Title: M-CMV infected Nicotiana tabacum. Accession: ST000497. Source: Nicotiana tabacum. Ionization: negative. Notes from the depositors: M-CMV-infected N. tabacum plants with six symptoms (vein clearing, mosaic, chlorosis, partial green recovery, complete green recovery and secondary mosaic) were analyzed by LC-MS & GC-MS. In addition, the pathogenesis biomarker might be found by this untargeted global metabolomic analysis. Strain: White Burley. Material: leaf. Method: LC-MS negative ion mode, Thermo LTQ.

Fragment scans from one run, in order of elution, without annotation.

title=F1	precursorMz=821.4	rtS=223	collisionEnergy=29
Peak | mass | int %
---: | ---: | ---:
1 | 698.4 | 100
2 | 803.4 | 31
3 | 699.4 | 13
4 | 804.5 | 7
5 | 771.4 | 4
6 | 666.3 | 4
7 | 789.4 | 4

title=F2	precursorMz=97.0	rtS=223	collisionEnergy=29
Peak | mass | int %
---: | ---: | ---:
1 | 96.6 | 100
2 | 52.7 | 2

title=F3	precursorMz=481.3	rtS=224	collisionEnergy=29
Peak | mass | int %
---: | ---: | ---:
1 | 449.1 | 100
2 | 450.2 | 19
3 | 172.9 | 10
4 | 307.2 | 4

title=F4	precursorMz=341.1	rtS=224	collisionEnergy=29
Peak | mass | int %
---: | ---: | ---:
1 | 253.0 | 100
2 | 323.2 | 42
3 | 287.2 | 20
4 | 305.2 | 8
5 | 171.1 | 5

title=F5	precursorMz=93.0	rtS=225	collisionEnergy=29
Peak | mass | int %
---: | ---: | ---:
1 | 92.8 | 100
2 | 73.0 | 1

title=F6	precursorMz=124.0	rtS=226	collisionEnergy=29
Peak | mass | int %
---: | ---: | ---:
1 | 61.7 | 100
2 | 123.8 | 84
3 | 79.6 | 84
4 | 104.8 | 11
5 | 59.7 | 9
6 | 96.8 | 5
7 | 103.9 | 4

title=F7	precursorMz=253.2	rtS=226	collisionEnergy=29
Peak | mass | int %
---: | ---: | ---:
1 | 235.0 | 100
2 | 193.0 | 20
3 | 236.1 | 12
4 | 208.9 | 10
5 | 98.9 | 5
6 | 171.0 | 4
7 | 207.2 | 4

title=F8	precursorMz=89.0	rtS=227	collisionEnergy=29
Peak | mass | int %
---: | ---: | ---:
1 | 88.8 | 100
2 | 87.9 | 26

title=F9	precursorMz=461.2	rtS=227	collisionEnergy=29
Peak | mass | int %
---: | ---: | ---:
1 | 224.9 | 100
2 | 207.0 | 56
3 | 243.0 | 24
4 | 299.1 | 13
5 | 226.1 | 11
6 | 208.1 | 6
7 | 163.0 | 5
8 | 253.1 | 5
9 | 443.2 | 4

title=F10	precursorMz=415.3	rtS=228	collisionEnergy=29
Peak | mass | int %
---: | ---: | ---:
1 | 160.9 | 100
2 | 178.9 | 14
3 | 142.9 | 10
4 | 159.0 | 8
5 | 234.9 | 6
6 | 313.1 | 5
7 | 252.8 | 5
8 | 186.1 | 4
9 | 217.2 | 3

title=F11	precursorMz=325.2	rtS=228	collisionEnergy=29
Peak | mass | int %
---: | ---: | ---:
1 | 307.2 | 100
2 | 263.2 | 62
3 | 279.1 | 29
4 | 308.2 | 14
5 | 289.2 | 9
6 | 264.2 | 8
7 | 280.2 | 4

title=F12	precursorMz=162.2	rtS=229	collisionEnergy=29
Peak | mass | int %
---: | ---: | ---:
1 | 162.1 | 100
2 | 148.1 | 98
3 | 116.7 | 9
4 | 130.8 | 8
5 | 153.0 | 6
6 | 132.8 | 5
7 | 127.1 | 4
8 | 136.9 | 3

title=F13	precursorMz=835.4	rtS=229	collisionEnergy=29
Peak | mass | int %
---: | ---: | ---:
1 | 803.4 | 100
2 | 771.4 | 20
3 | 804.4 | 18
4 | 772.4 | 4

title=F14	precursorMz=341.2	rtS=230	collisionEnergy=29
Peak | mass | int %
---: | ---: | ---:
1 | 323.1 | 100
2 | 253.1 | 99
3 | 287.2 | 71
4 | 305.1 | 20
5 | 171.0 | 16
6 | 322.5 | 7
7 | 235.1 | 4
8 | 151.0 | 4

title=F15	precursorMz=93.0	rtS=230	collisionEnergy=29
Peak | mass | int %
---: | ---: | ---:
1 | 92.8 | 100
2 | 72.0 | 1
3 | 90.0 | 1

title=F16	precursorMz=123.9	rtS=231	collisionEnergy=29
Peak | mass | int %
---: | ---: | ---:
1 | 123.7 | 100
2 | 79.6 | 75
3 | 61.7 | 72
4 | 104.9 | 22
5 | 90.9 | 16
6 | 59.8 | 9
7 | 78.1 | 5
8 | 103.7 | 5
9 | 91.8 | 3
10 | 108.9 | 2

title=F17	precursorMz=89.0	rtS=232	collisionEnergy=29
Peak | mass | int %
---: | ---: | ---:
1 | 88.7 | 100
2 | 87.7 | 19

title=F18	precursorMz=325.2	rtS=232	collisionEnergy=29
Peak | mass | int %
---: | ---: | ---:
1 | 307.2 | 100
2 | 263.2 | 61
3 | 279.3 | 29
4 | 308.2 | 20
5 | 289.1 | 12
6 | 264.4 | 10
7 | 280.2 | 5

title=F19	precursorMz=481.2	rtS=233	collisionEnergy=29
Peak | mass | int %
---: | ---: | ---:
1 | 173.0 | 100
2 | 449.2 | 89
3 | 307.2 | 33
4 | 275.1 | 19
5 | 450.2 | 8
6 | 176.9 | 4
7 | 174.0 | 4
8 | 177.9 | 4
9 | 308.2 | 4
10 | 231.0 | 4
11 | 376.3 | 3

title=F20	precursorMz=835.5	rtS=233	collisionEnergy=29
Peak | mass | int %
---: | ---: | ---:
1 | 803.4 | 100
2 | 804.4 | 34
3 | 771.4 | 31
4 | 772.4 | 15
5 | 712.3 | 5
6 | 727.4 | 5

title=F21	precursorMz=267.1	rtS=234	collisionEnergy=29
Peak | mass | int %
---: | ---: | ---:
1 | 249.2 | 100

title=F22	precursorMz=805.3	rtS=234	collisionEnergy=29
Peak | mass | int %
---: | ---: | ---:
1 | 773.4 | 100
2 | 774.5 | 42
3 | 729.5 | 14
4 | 682.4 | 6
5 | 730.5 | 6
6 | 650.3 | 5

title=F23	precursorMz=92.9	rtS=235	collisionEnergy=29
Peak | mass | int %
---: | ---: | ---:
1 | 92.9 | 100
2 | 91.9 | 12

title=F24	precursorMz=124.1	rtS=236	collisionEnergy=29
Peak | mass | int %
---: | ---: | ---:
1 | 61.7 | 100
2 | 123.9 | 93
3 | 79.7 | 81
4 | 79.0 | 19
5 | 104.9 | 17
6 | 59.7 | 11
7 | 96.8 | 9
8 | 80.9 | 6
9 | 104.0 | 5
10 | 90.7 | 5
11 | 92.8 | 4

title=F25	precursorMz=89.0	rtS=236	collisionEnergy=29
Peak | mass | int %
---: | ---: | ---:
1 | 88.8 | 100
2 | 76.0 | 1

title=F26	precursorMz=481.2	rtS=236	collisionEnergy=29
Peak | mass | int %
---: | ---: | ---:
1 | 449.3 | 100
2 | 307.1 | 7
3 | 172.9 | 5
4 | 275.1 | 5
5 | 450.2 | 3

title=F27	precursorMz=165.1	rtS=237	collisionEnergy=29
Peak | mass | int %
---: | ---: | ---:
1 | 148.9 | 100
2 | 146.8 | 35
3 | 164.8 | 20
4 | 149.9 | 14
5 | 137.1 | 10
6 | 148.2 | 6
7 | 132.9 | 4
8 | 100.9 | 4
9 | 120.8 | 3
10 | 136.0 | 3

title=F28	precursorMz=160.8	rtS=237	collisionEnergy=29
Peak | mass | int %
---: | ---: | ---:
1 | 116.7 | 100
2 | 130.9 | 44
3 | 132.8 | 43
4 | 160.9 | 29
5 | 112.8 | 27
6 | 72.8 | 26
7 | 100.9 | 24
8 | 96.8 | 16
9 | 88.8 | 14
10 | 82.9 | 12
11 | 143.0 | 11
12 | 58.8 | 11
13 | 129.9 | 10
14 | 84.8 | 10
15 | 98.8 | 8
16 | 114.8 | 8
17 | 86.9 | 6
18 | 142.2 | 6

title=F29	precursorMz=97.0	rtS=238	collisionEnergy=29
Peak | mass | int %
---: | ---: | ---:
1 | 96.6 | 100
2 | 52.7 | 3

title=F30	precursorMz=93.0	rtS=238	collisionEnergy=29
Peak | mass | int %
---: | ---: | ---:
1 | 92.8 | 100
2 | 73.0 | 1

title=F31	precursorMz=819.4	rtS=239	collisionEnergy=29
Peak | mass | int %
---: | ---: | ---:
1 | 517.2 | 100
2 | 787.3 | 23
3 | 775.4 | 13
4 | 518.3 | 10
5 | 301.2 | 10
6 | 337.3 | 4
7 | 776.5 | 4
8 | 257.1 | 3
9 | 788.5 | 3

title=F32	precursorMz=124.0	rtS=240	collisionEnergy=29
Peak | mass | int %
---: | ---: | ---:
1 | 123.9 | 100
2 | 61.7 | 91
3 | 79.5 | 65
4 | 104.8 | 21
5 | 96.9 | 6

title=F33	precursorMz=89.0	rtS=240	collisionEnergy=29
Peak | mass | int %
---: | ---: | ---:
1 | 88.7 | 100
2 | 71.0 | 1

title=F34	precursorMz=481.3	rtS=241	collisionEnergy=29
Peak | mass | int %
---: | ---: | ---:
1 | 449.2 | 100
2 | 450.2 | 8
3 | 462.3 | 4

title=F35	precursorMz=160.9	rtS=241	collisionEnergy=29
Peak | mass | int %
---: | ---: | ---:
1 | 116.8 | 100
2 | 130.8 | 68
3 | 132.9 | 52
4 | 160.9 | 36
5 | 100.9 | 30
6 | 72.8 | 27
7 | 96.7 | 21
8 | 112.9 | 19
9 | 143.0 | 17
10 | 116.2 | 12
11 | 88.8 | 12
12 | 58.8 | 11
13 | 129.9 | 11
14 | 98.9 | 11
15 | 82.8 | 10
16 | 114.8 | 9
17 | 132.0 | 8
18 | 84.8 | 8

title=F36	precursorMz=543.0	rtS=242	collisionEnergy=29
Peak | mass | int %
---: | ---: | ---:
1 | 533.2 | 100
2 | 525.5 | 95
3 | 486.0 | 70
4 | 409.7 | 69
5 | 450.7 | 67
6 | 480.4 | 65
7 | 499.2 | 61
8 | 461.3 | 59
9 | 527.9 | 57
10 | 437.0 | 52
11 | 501.3 | 52
12 | 481.7 | 44
13 | 445.2 | 42
14 | 513.3 | 38
15 | 380.2 | 37
16 | 524.4 | 36
17 | 275.5 | 34
18 | 254.0 | 34

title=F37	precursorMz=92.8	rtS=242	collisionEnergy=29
Peak | mass | int %
---: | ---: | ---:
1 | 92.8 | 100
2 | 74.0 | 1

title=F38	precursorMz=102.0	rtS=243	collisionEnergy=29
Peak | mass | int %
---: | ---: | ---:
1 | 101.8 | 100
2 | 72.9 | 1
3 | 56.6 | 1
4 | 82.9 | 1

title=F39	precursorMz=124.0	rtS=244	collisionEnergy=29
Peak | mass | int %
---: | ---: | ---:
1 | 123.8 | 100
2 | 61.7 | 85
3 | 79.7 | 68
4 | 79.0 | 20
5 | 104.9 | 14
6 | 59.7 | 9
7 | 90.8 | 9
8 | 96.7 | 3

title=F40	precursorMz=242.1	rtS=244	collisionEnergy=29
Peak | mass | int %
---: | ---: | ---:
1 | 225.0 | 100
2 | 181.1 | 57
3 | 226.0 | 11
4 | 182.1 | 6

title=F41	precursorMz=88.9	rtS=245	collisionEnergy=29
Peak | mass | int %
---: | ---: | ---:
1 | 88.8 | 100
2 | 87.9 | 25

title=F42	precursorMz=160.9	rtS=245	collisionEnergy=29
Peak | mass | int %
---: | ---: | ---:
1 | 116.8 | 100
2 | 132.9 | 50
3 | 130.9 | 45
4 | 161.0 | 26
5 | 100.8 | 24
6 | 142.9 | 23
7 | 72.8 | 20
8 | 130.1 | 18
9 | 96.8 | 17
10 | 112.9 | 17
11 | 82.7 | 16
12 | 88.6 | 14
13 | 114.8 | 14
14 | 58.9 | 10
15 | 98.8 | 10
16 | 84.8 | 8
17 | 102.8 | 7
18 | 128.9 | 6

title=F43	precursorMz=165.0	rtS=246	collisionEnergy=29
Peak | mass | int %
---: | ---: | ---:
1 | 146.8 | 100
2 | 136.9 | 28
3 | 149.0 | 27
4 | 164.8 | 20
5 | 132.9 | 14
6 | 148.0 | 13
7 | 120.8 | 12
8 | 73.8 | 10
9 | 136.0 | 10
10 | 101.7 | 8
11 | 100.8 | 7
12 | 74.7 | 6
13 | 102.9 | 5
14 | 150.0 | 5
15 | 86.8 | 4
16 | 92.8 | 4
17 | 132.0 | 4
18 | 118.8 | 3

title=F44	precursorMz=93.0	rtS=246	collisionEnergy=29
Peak | mass | int %
---: | ---: | ---:
1 | 92.7 | 100
2 | 92.0 | 12

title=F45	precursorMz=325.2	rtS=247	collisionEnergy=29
Peak | mass | int %
---: | ---: | ---:
1 | 307.1 | 100
2 | 289.1 | 47
3 | 267.0 | 44
4 | 249.1 | 38
5 | 171.0 | 31
6 | 235.1 | 20
7 | 245.1 | 16
8 | 209.1 | 14
9 | 308.3 | 10
10 | 237.2 | 10
11 | 191.0 | 10
12 | 201.0 | 7
13 | 211.2 | 6
14 | 184.9 | 5
15 | 210.0 | 5
16 | 223.1 | 5
17 | 205.1 | 5
18 | 153.1 | 5

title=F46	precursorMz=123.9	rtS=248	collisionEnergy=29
Peak | mass | int %
---: | ---: | ---:
1 | 61.8 | 100
2 | 123.8 | 94
3 | 79.9 | 49
4 | 79.1 | 22
5 | 105.0 | 9
6 | 59.9 | 8
7 | 90.8 | 6
8 | 103.6 | 5
9 | 92.8 | 4
10 | 78.1 | 3

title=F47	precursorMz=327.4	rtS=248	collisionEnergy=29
Peak | mass | int %
---: | ---: | ---:
1 | 170.9 | 100
2 | 229.1 | 49
3 | 291.2 | 42
4 | 309.2 | 28
5 | 201.0 | 17
6 | 211.1 | 16
7 | 239.0 | 12
8 | 171.9 | 12
9 | 221.0 | 11
10 | 292.2 | 9
11 | 308.2 | 8
12 | 290.2 | 7
13 | 209.1 | 7
14 | 230.2 | 6
15 | 273.2 | 5
16 | 310.2 | 5
17 | 210.5 | 4
18 | 247.1 | 4

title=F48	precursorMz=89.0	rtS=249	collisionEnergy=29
Peak | mass | int %
---: | ---: | ---:
1 | 88.8 | 100
2 | 70.9 | 1

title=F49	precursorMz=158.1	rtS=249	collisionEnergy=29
Peak | mass | int %
---: | ---: | ---:
1 | 158.0 | 100
2 | 157.0 | 5

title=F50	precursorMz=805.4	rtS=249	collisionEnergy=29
Peak | mass | int %
---: | ---: | ---:
1 | 773.5 | 100
2 | 774.4 | 18
3 | 682.4 | 4

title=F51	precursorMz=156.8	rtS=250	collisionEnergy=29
Peak | mass | int %
---: | ---: | ---:
1 | 157.1 | 100
2 | 156.3 | 17

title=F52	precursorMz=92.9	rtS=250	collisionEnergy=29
Peak | mass | int %
---: | ---: | ---:
1 | 92.8 | 100
2 | 91.9 | 9

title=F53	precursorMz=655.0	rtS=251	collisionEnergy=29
Peak | mass | int %
---: | ---: | ---:
1 | 327.2 | 100

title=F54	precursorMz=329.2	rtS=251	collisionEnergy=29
Peak | mass | int %
---: | ---: | ---:
1 | 230.1 | 100
2 | 292.2 | 84
3 | 229.1 | 49
4 | 212.1 | 46
5 | 310.2 | 34
6 | 211.0 | 28
7 | 171.0 | 21
8 | 172.1 | 21
9 | 240.1 | 18
10 | 222.2 | 17
11 | 210.0 | 16
12 | 231.0 | 10
13 | 293.2 | 10
14 | 248.2 | 8
15 | 209.2 | 8
16 | 221.2 | 7
17 | 239.1 | 7
18 | 274.1 | 7

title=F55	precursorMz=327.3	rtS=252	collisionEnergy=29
Peak | mass | int %
---: | ---: | ---:
1 | 229.1 | 100
2 | 291.1 | 62
3 | 211.1 | 41
4 | 171.0 | 38
5 | 309.1 | 26
6 | 239.2 | 17
7 | 209.2 | 15
8 | 221.1 | 14
9 | 230.1 | 12
10 | 292.2 | 11
11 | 212.1 | 6
12 | 247.3 | 5
13 | 310.2 | 5
14 | 273.1 | 5
15 | 193.2 | 4
16 | 210.1 | 4
17 | 154.9 | 4
18 | 201.0 | 4

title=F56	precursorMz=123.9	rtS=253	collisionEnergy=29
Peak | mass | int %
---: | ---: | ---:
1 | 123.9 | 100
2 | 61.7 | 64
3 | 79.8 | 56
4 | 90.7 | 10
5 | 79.0 | 8
6 | 59.9 | 7
7 | 104.8 | 6
8 | 96.7 | 6
9 | 91.7 | 3
10 | 121.9 | 3
11 | 94.8 | 3
12 | 92.7 | 3
13 | 120.9 | 2

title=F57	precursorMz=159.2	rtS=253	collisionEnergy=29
Peak | mass | int %
---: | ---: | ---:
1 | 158.1 | 100
2 | 159.1 | 9

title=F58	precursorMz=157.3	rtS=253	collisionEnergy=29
Peak | mass | int %
---: | ---: | ---:
1 | 157.1 | 100
2 | 112.9 | 1
3 | 139.0 | 1

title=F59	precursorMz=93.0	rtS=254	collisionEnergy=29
Peak | mass | int %
---: | ---: | ---:
1 | 92.8 | 100
2 | 72.9 | 1

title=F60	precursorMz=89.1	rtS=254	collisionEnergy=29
Peak | mass | int %
---: | ---: | ---:
1 | 88.8 | 100
2 | 87.9 | 18
